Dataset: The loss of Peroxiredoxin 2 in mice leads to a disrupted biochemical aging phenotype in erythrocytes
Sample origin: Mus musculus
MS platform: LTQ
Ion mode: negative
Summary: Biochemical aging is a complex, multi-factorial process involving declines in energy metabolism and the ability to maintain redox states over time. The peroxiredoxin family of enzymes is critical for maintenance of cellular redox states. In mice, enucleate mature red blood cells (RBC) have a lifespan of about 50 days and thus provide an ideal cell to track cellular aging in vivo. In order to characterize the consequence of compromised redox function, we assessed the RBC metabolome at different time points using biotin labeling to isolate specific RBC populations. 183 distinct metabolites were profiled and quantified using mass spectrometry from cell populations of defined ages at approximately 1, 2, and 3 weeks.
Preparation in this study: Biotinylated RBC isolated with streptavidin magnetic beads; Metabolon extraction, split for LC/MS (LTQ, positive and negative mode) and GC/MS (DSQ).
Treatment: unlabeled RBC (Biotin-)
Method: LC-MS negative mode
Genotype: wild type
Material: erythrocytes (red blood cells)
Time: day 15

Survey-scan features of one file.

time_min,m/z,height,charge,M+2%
3.60,433.9,1.2e3,-,-
3.60,488.6,1.1e3,-,-
3.60,354.6,9.5e2,-,-
3.61,286.7,2.3e3,1,-
3.61,282.4,2.0e3,-,-
3.61,314.6,1.4e3,-,-
3.62,218.2,1.3e3,-,-
3.62,250.1,1.2e3,-,-
3.62,363.3,1.1e3,-,-
3.62,309.2,1.0e3,-,-
3.62,345.5,9.9e2,-,-
3.62,469.1,6.1e3,1,-
3.62,513.1,3.9e3,-,-
3.62,226.3,1.5e3,-,-
3.62,460.5,1.1e3,-,-
3.62,462.3,1.1e3,-,-
3.62,491.1,1.1e3,-,-
3.63,120.3,3.6e3,-,-
3.63,417.8,1.9e3,-,-
3.63,303.7,1.7e3,-,-
3.63,382.8,1.4e3,-,-
3.63,378.8,1.1e3,-,-
3.63,487.4,9.8e2,-,-
3.63,268.1,9.6e2,-,-
3.63,506.8,9.3e2,-,-
3.64,464.1,1.7e3,-,-
3.64,331.6,1.2e3,-,-
3.64,348.2,9.5e2,-,-
3.65,221.1,3.9e3,-,-
3.65,267.0,2.0e3,-,-
3.65,224.2,1.4e3,-,-
3.65,272.3,1.4e3,-,-
3.65,240.4,9.2e2,-,-
3.65,440.7,1.6e3,-,-
3.65,375.1,1.2e3,-,-
3.65,343.1,1.2e3,-,-
3.66,395.8,9.2e2,-,-
3.67,459.6,1.2e3,-,-
3.67,419.1,1.1e3,-,-
3.68,456.6,1.7e3,-,-
